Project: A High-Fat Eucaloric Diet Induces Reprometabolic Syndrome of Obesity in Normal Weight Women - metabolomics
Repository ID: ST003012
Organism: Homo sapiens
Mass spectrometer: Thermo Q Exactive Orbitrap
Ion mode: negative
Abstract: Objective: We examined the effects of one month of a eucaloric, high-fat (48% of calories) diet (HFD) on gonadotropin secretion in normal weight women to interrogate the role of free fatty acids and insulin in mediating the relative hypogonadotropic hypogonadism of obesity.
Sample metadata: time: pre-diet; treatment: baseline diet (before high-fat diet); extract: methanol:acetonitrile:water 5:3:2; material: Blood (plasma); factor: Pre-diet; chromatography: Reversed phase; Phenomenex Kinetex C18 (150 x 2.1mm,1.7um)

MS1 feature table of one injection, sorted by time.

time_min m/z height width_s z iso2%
1.77 132.922 9.1e4 6 - -
1.77 189.078 8.8e4 8 - -
1.77 254.961 8.7e4 8 - -
1.77 156.102 8.6e4 2 - -
1.77 110.023 8.1e4 15 - -
1.77 112.050 7.7e4 7 - -
1.77 81.044 7.6e4 8 - -
1.77 84.019 6.7e4 4 - -
1.77 163.967 6.5e4 9 - -
1.77 120.019 6.5e4 9 - -
1.77 67.029 6.3e4 10 - -
1.77 232.925 6.1e4 10 - -
1.77 331.177 6.0e4 1 - -
1.77 152.938 6.0e4 7 - -
1.77 205.073 6.0e4 8 - -
1.77 151.062 5.9e4 6 - -
1.77 192.077 5.8e4 7 - -
1.77 79.029 5.8e4 8 - -
1.77 180.077 5.7e4 6 - -
1.77 113.071 5.7e4 7 - -
1.77 178.962 5.5e4 7 - -
1.77 85.039 5.4e4 6 - -
1.77 168.077 5.2e4 4 - -
1.77 183.138 4.7e4 3 - -
1.77 90.008 4.7e4 4 - -
1.77 197.118 4.7e4 3 - -
1.77 150.961 4.6e4 7 - -
1.77 169.123 4.5e4 2 - -
1.77 167.057 4.4e4 5 - -
1.77 243.909 4.4e4 6 - -
1.77 170.056 4.3e4 6 - -
1.77 158.126 4.3e4 5 - -
1.77 174.066 4.2e4 4 - -
1.77 259.155 4.1e4 2 - -
1.77 189.058 3.9e4 3 - -
1.77 123.979 3.8e4 10 - -
1.77 190.062 3.7e4 4 - -
1.77 147.030 3.6e4 4 - -
1.77 69.016 3.5e4 8 - -
1.77 83.021 3.5e4 6 - -
1.77 139.061 3.4e4 4 - -
1.77 249.080 3.2e4 2 - -
1.77 196.072 3.1e4 3 - -
1.77 130.050 2.9e4 6 - -
1.78 413.201 2.8e5 2 - -
1.78 194.940 1.2e5 7 - -
1.78 237.062 7.3e4 3 - -
1.78 253.057 7.1e4 4 - -
1.78 202.073 6.7e4 7 - -
1.78 230.955 6.7e4 9 - -
1.78 204.913 6.5e4 7 - -
1.78 272.884 5.9e4 4 - -
1.78 512.270 5.0e4 1 - -
1.78 115.029 4.6e4 3 - -
1.78 153.066 4.1e4 7 - -
1.78 298.943 1.7e5 1 - -
1.78 155.143 1.6e5 2 - -
1.78 275.169 1.0e5 1 - -
1.78 514.285 8.5e4 2 - -
1.78 257.176 8.5e4 4 - -
1.78 283.192 8.3e4 2 - -
1.78 465.250 8.0e4 2 - -
1.78 240.161 7.7e4 4 - -
1.78 446.292 7.5e4 2 - -
1.78 211.134 6.4e4 5 - -
1.78 411.185 5.2e4 1 - -
1.78 319.195 5.2e4 1 - -
1.78 126.055 4.9e4 8 - -
1.79 244.908 2.2e5 1 - -
1.79 246.905 2.2e5 1 - -
1.79 186.055 2.0e5 1 - -
1.79 125.071 9.9e4 5 - -
1.79 121.101 8.5e4 3 - -
1.79 142.065 7.2e4 1 - -
1.79 172.062 6.5e4 8 - -
1.79 248.902 6.2e4 1 - -
1.79 142.040 5.9e4 6 - -
1.79 216.089 5.1e4 5 - -
1.79 201.078 5.0e4 4 - -
1.79 235.046 4.8e4 2 - -
1.79 198.965 4.4e4 8 - -
1.79 137.071 4.3e4 5 - -
1.79 415.217 4.2e4 2 - -
1.79 117.045 3.4e4 7 - -
1.79 174.078 3.1e4 2 - -
1.79 145.051 3.4e5 8 - -
1.79 199.133 2.9e5 6 1 -
1.79 131.035 1.6e5 8 - -
1.79 167.019 1.5e5 4 - -
1.79 333.211 6.0e4 1 - -
1.79 116.961 5.9e4 6 - -
1.79 171.077 5.8e4 6 - -
1.79 141.985 5.7e4 10 - -
1.79 233.080 4.5e4 2 - -
1.79 200.104 4.2e4 2 - -
1.79 204.970 4.0e4 4 - -
1.79 119.060 3.9e4 4 - -
1.80 397.206 4.4e5 2 1 -
1.80 176.983 3.1e5 12 - -
1.80 227.041 2.4e5 3 - -
1.80 213.149 2.3e5 3 - -
1.80 169.159 2.0e5 2 - -
1.80 294.620 1.8e5 2 2 -
1.80 215.165 1.6e5 2 - -
1.80 253.108 1.5e5 2 - -
1.80 282.208 1.3e5 2 - -
1.80 507.224 1.3e5 3 - -
1.80 289.185 9.4e4 2 - -
1.80 178.902 7.1e4 7 - -
1.80 148.039 6.3e4 3 - -
1.80 627.376 6.2e4 1 - -
1.80 313.079 4.8e4 2 - -
1.80 156.066 4.4e4 8 - -
1.80 269.176 3.9e4 3 - -
1.81 498.290 3.5e5 2 1 -
1.81 399.222 3.1e5 2 1 -
1.81 96.976 1.4e5 8 - -
1.81 213.025 1.2e5 3 - -
1.81 269.132 7.6e4 1 - -
1.81 249.153 7.6e4 2 - -
1.81 347.226 7.4e4 2 - -
1.81 197.154 6.1e4 2 - -
1.81 107.037 4.6e4 7 - -
1.81 132.044 3.5e4 1 - -
1.81 114.055 3.3e4 7 - -
1.81 228.932 3.0e4 4 - -
1.81 159.084 1.3e5 3 - -
1.81 470.289 7.1e4 1 - -
1.81 271.192 3.8e4 2 - -
1.81 279.128 2.9e4 2 - -
1.82 395.190 2.7e5 2 1 -
1.82 87.007 2.6e5 17 - -
1.82 235.101 2.4e5 4 - -
1.82 447.135 2.1e5 2 - -
1.82 229.181 1.7e5 2 - -
1.82 227.165 1.6e5 4 - -
1.82 138.909 1.5e5 6 - -
1.82 161.063 1.5e5 4 - -
1.82 158.118 1.4e5 3 - -
1.82 183.175 1.3e5 4 - -
1.82 221.085 1.3e5 4 - -
1.82 190.954 1.2e5 8 - -
1.82 114.935 1.2e5 6 - -
1.82 156.920 1.0e5 8 - -
1.82 303.200 1.0e5 2 - -
1.82 206.898 9.5e4 7 - -
1.82 127.039 9.2e4 15 - -
1.82 343.995 7.9e4 10 - -
1.82 516.295 7.4e4 1 - -
1.82 219.088 5.8e4 3 - -
1.82 243.067 5.3e4 2 - -
1.82 99.007 4.7e4 9 - -
1.82 193.090 4.5e4 4 - -
1.82 157.068 3.7e5 4 1 -
1.82 237.116 1.7e5 5 - -
1.82 93.000 1.5e5 9 - -
1.82 241.057 1.4e5 3 - -
1.82 197.191 1.3e5 2 - -
1.82 241.181 1.3e5 4 - -
1.82 328.162 9.6e4 3 - -
1.82 197.082 6.8e4 5 - -
1.82 287.063 6.4e4 1 - -
1.82 176.082 5.6e4 6 - -
1.82 211.170 5.5e4 3 - -
1.82 232.979 5.3e4 8 - -
1.82 301.079 5.3e4 2 - -
1.82 256.847 4.9e4 6 - -
1.82 225.186 4.2e4 2 - -
1.82 389.237 4.0e4 2 - -
1.82 159.047 3.9e4 3 - -
1.82 277.145 3.5e4 1 - -
1.83 177.095 2.5e5 3 - -
1.83 118.917 9.8e4 7 - -
1.83 217.062 7.8e4 2 - -
1.83 190.073 5.0e4 7 - -
1.83 219.106 4.3e4 2 - -
1.83 624.315 4.1e4 2 - -
1.83 269.628 1.0e5 2 - -
1.83 159.102 6.7e4 3 - -
1.84 190.050 6.8e4 3 - -
1.84 293.178 4.2e4 3 - -
1.84 128.034 2.4e5 23 - -
1.84 243.197 1.3e5 3 - -
1.84 216.853 1.2e5 6 - -
1.84 211.206 7.5e4 2 - -
1.84 122.974 6.1e4 15 - -
1.84 108.005 5.3e4 5 - -
1.84 272.884 4.9e4 2 - -
1.84 317.216 4.8e4 2 - -
1.84 431.048 4.7e4 2 - -
1.85 321.027 3.2e5 4 - -
1.85 277.034 1.1e5 5 - -
1.85 155.082 1.0e5 4 - -
1.85 416.981 8.5e4 4 - -
1.85 255.196 7.8e4 6 - -
1.85 156.998 6.6e4 24 - -
1.85 257.212 5.6e4 6 - -
1.86 223.101 3.3e5 5 - -
1.86 353.032 2.6e5 4 - -
1.86 87.044 2.0e5 26 - -
1.86 195.905 1.7e5 5 - -
1.86 436.989 1.7e5 3 - -
1.86 368.033 1.5e5 4 - -
1.86 135.894 1.4e5 7 - -
1.86 162.019 1.3e5 6 - -
1.86 434.992 1.1e5 5 1 -
1.86 355.029 1.1e5 5 - -
1.86 378.996 8.8e4 6 - -
1.86 389.015 8.5e4 4 - -
1.86 108.044 7.9e4 4 - -
1.86 74.989 7.5e4 10 - -
1.86 263.056 7.5e4 6 - -
1.86 196.901 7.5e4 7 - -
1.86 297.037 7.4e4 5 - -
1.86 303.073 7.4e4 5 - -
1.86 445.009 6.9e4 2 - -
1.86 136.039 6.9e4 5 - -
1.86 337.055 6.6e4 5 - -
1.86 369.045 6.3e4 4 - -
1.86 397.022 6.0e4 4 - -
1.86 391.027 5.6e4 5 - -
1.86 337.001 5.5e4 4 - -
1.86 127.075 5.4e4 10 - -
1.86 632.173 4.9e4 3 - -
1.86 378.242 4.9e4 2 - -
1.86 199.097 4.4e4 2 - -
1.86 135.970 3.1e5 14 - -
1.86 174.055 1.4e5 2 - -
1.86 209.085 1.2e5 3 - -
1.86 85.028 9.4e4 25 - -
1.86 225.223 7.9e4 4 - -
1.86 329.234 6.8e4 3 - -
1.87 343.140 2.9e5 2 - -
1.87 73.028 2.6e5 35 - -
1.87 357.156 2.5e5 2 - -
1.87 375.053 2.4e5 5 - -
1.87 101.023 2.0e5 19 - -
1.87 383.007 1.8e5 4 - -
1.87 163.079 1.7e5 4 - -
1.87 389.069 1.3e5 5 - -
1.87 269.212 1.2e5 6 - -
1.87 262.059 9.1e4 4 - -
1.87 426.133 8.2e4 3 - -
1.87 223.046 8.1e4 4 - -
1.87 303.093 7.0e4 4 - -
1.87 571.096 6.5e4 2 - -
1.87 80.024 6.0e4 10 - -
1.87 131.070 5.8e4 25 - -
1.87 348.001 5.8e4 9 - -
1.87 327.094 5.4e4 6 - -
1.87 297.135 4.4e5 2 1 -
1.87 359.011 4.1e5 3 1 -
1.87 129.055 2.7e5 29 - -
1.87 357.014 2.6e5 4 - -
1.87 276.054 2.5e5 4 1 26
1.87 353.071 2.4e5 4 - -
1.87 152.967 2.3e5 5 - -
1.87 76.967 2.1e5 4 - -
1.87 323.039 2.1e5 5 - -
1.87 521.119 2.0e5 3 1 -
1.87 367.087 2.0e5 5 - -
1.87 381.103 1.9e5 4 - -
1.87 243.072 1.8e5 4 - -
1.87 71.271 1.8e5 4 - -
1.87 329.047 1.7e5 5 - -
1.87 203.056 1.7e5 2 - -
1.87 185.154 1.6e5 8 - -
1.87 271.229 1.5e5 9 - -
1.87 74.775 1.5e5 4 - -
1.87 380.051 1.3e5 5 - -
1.87 156.000 1.2e5 21 - -
1.87 482.262 1.2e5 3 - -
1.87 289.077 1.1e5 2 - -
1.87 243.078 1.1e5 5 - -
1.87 142.050 1.1e5 6 - -
1.87 423.028 1.0e5 3 - -
1.87 583.257 1.0e5 2 - -
1.87 435.020 1.0e5 4 - -
1.87 369.029 9.3e4 3 - -
1.87 289.084 9.1e4 4 - -
1.87 315.182 9.1e4 5 - -
1.87 263.132 8.7e4 5 - -
1.87 383.060 8.6e4 3 - -
1.87 65.141 8.4e4 4 - -
1.87 211.025 8.1e4 3 - -
1.87 141.055 7.9e4 4 - -
1.87 192.911 7.7e4 3 - -
1.87 66.643 7.4e4 3 - -
1.87 795.435 7.4e4 3 - -
1.87 249.116 7.4e4 4 - -
1.87 132.899 7.2e4 6 - -
1.87 426.999 7.1e4 3 - -
1.87 304.071 6.6e4 2 - -
1.87 341.110 5.8e4 2 - -
1.87 122.024 5.8e4 3 - -
1.87 563.076 5.7e4 3 - -
1.87 137.023 5.4e4 9 - -
1.88 381.048 3.7e5 3 - -
1.88 281.089 3.2e5 5 - -
1.88 505.233 2.5e5 2 - -
1.88 215.165 2.5e5 3 - -
1.88 222.066 2.4e5 3 - -
1.88 101.059 2.1e5 30 - -
1.88 143.070 1.6e5 16 - -
1.88 268.072 9.6e4 2 - -
1.88 489.148 7.7e4 2 - -
1.88 198.931 5.8e4 5 - -
1.88 89.023 3.3e5 23 - -
1.88 134.957 2.2e5 3 - -
1.88 167.107 1.8e5 4 - -
1.88 100.003 1.3e5 13 - -
1.88 269.070 8.0e4 4 - -
1.88 136.990 6.6e4 14 - -
1.88 329.110 5.7e4 3 - -
1.89 248.080 3.3e5 4 - -
1.89 115.039 3.2e5 19 - -
1.89 302.099 2.9e5 4 1 -
1.89 425.131 2.8e5 3 - -
1.89 91.002 1.9e5 17 - -
1.89 794.433 1.5e5 5 - -
1.89 517.270 1.2e5 2 - -
1.89 537.238 1.1e5 2 - -
1.89 219.041 1.1e5 2 - -
1.89 279.049 8.8e4 5 - -
1.89 650.368 4.5e4 6 - -
1.89 780.417 3.1e5 4 1 -
1.89 619.290 2.3e5 2 - -
1.89 321.175 1.1e5 2 - -
1.89 215.010 1.0e5 17 - -
1.89 103.039 7.6e4 28 - -
1.90 409.236 1.0e5 7 - -
1.90 113.059 8.4e4 15 - -
1.90 282.084 8.2e4 4 - -
1.90 155.070 8.1e4 10 - -
1.90 323.169 6.8e4 2 - -
1.90 136.890 2.6e5 9 - -
1.90 595.290 2.4e5 2 - -
1.90 71.012 2.1e5 21 - -
1.90 551.254 2.1e5 2 1 -
1.90 182.988 1.9e5 5 - -
1.90 116.923 1.4e5 2 - -
1.90 248.582 1.2e5 3 - -
1.90 734.411 1.1e5 4 - -
1.90 324.094 1.1e5 5 - -
1.90 115.006 8.9e4 9 - -
1.90 105.018 8.0e4 24 - -
1.90 254.151 7.4e4 2 - -
1.90 195.138 6.0e4 4 - -
1.90 526.316 5.7e4 10 - -
1.90 375.043 5.4e4 2 - -
1.90 371.226 5.3e4 16 - -
1.91 225.062 4.4e5 2 - -
1.91 291.200 3.8e5 2 1 -
1.91 211.046 2.3e5 2 - -
1.91 595.495 1.4e5 9 1 -
1.91 116.932 1.3e5 14 - -
1.91 297.244 1.1e5 8 - -
1.91 609.322 1.1e5 9 - -
1.91 241.039 9.4e4 3 - -
1.91 167.037 9.2e4 2 - -
1.91 389.237 6.2e4 14 - -
1.91 149.060 5.5e4 4 - -
1.91 435.203 4.2e5 2 1 -
1.91 243.160 2.8e5 4 - -
1.91 421.187 2.8e5 2 - -
1.91 134.024 2.4e5 3 - -
1.91 452.279 1.8e5 6 - -
1.91 166.040 1.4e5 2 - -
1.91 116.924 1.2e5 2 - -
1.91 299.260 8.9e4 11 - -
1.91 512.299 6.6e4 2 - -
1.91 223.134 5.5e4 2 - -
1.92 305.033 7.3e4 6 - -
1.92 313.239 5.3e4 2 - -
1.93 100.932 3.4e5 11 - -
1.93 156.920 5.6e4 8 - -
1.93 397.227 2.1e5 2 - -
1.93 144.922 2.0e5 12 - -
1.93 172.040 1.8e5 3 - -
1.93 253.094 1.8e5 5 - -
1.93 223.028 1.1e5 3 - -
1.93 305.161 6.7e4 8 - -
1.93 256.192 6.2e4 2 - -
1.93 101.932 5.7e4 4 - -
1.94 138.019 2.9e5 6 - -
1.94 313.115 1.7e5 5 - -
1.94 323.190 1.5e5 2 - -
1.94 156.066 1.4e5 4 - -
1.94 115.919 1.2e5 12 - -
1.94 255.160 1.1e5 8 - -
1.94 441.254 8.9e4 2 - -
1.94 393.172 7.8e4 2 - -
1.94 837.539 7.6e4 6 - -
1.94 183.102 6.9e4 10 - -
1.94 183.012 6.8e4 6 - -
1.94 184.949 6.6e4 4 - -
1.94 138.909 6.2e4 9 - -
1.94 335.190 6.1e4 2 - -
1.94 291.146 5.1e4 2 - -
1.94 676.306 4.3e4 4 - -
